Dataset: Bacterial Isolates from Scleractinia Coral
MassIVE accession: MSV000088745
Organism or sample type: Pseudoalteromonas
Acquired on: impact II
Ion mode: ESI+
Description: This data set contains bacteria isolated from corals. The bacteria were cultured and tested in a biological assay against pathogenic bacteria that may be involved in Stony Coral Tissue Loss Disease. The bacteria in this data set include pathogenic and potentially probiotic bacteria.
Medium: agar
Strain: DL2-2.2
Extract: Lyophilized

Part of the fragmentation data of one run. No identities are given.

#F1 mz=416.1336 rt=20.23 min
250.094 44
266.128 999
322.191 266
337.215 223
416.133 459

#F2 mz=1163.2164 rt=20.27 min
426.271 35
779.467 51
836.014 77
893.054 90
928.569 135
964.090 130
1013.122 94
1049.143 66
1105.686 138
1163.215 999

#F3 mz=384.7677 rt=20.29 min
69.069 27
81.070 37
83.085 42
94.065 106
121.101 30
135.117 21
220.169 126
233.201 270
238.180 91
294.278 122
303.243 92
314.258 999
321.253 342
377.279 169

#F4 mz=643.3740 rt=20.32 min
87.026 47
251.105 61
308.175 806
310.191 891
320.175 294
322.191 826
324.206 999
334.192 206
336.206 405
392.270 79
643.374 371

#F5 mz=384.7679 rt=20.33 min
69.070 29
81.070 38
83.086 47
94.065 110
121.101 29
189.143 14
220.169 127
233.201 318
238.179 89
276.196 55
294.279 125
303.243 113
314.258 999
321.253 320
377.280 145

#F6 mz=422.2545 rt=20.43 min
81.069 50
133.567 787
351.745 999
410.243 200

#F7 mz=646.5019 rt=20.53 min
83.086 30
97.101 33
109.101 24
121.101 22
220.169 999
276.196 21
301.219 134
304.227 59
310.191 810
322.191 233
324.207 663
336.207 281
396.275 28
626.490 78
628.496 48
644.443 41
646.504 304

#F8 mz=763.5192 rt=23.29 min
81.071 17
101.071 999
197.080 39
763.525 115

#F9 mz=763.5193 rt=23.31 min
101.071 999
197.081 46
763.525 149
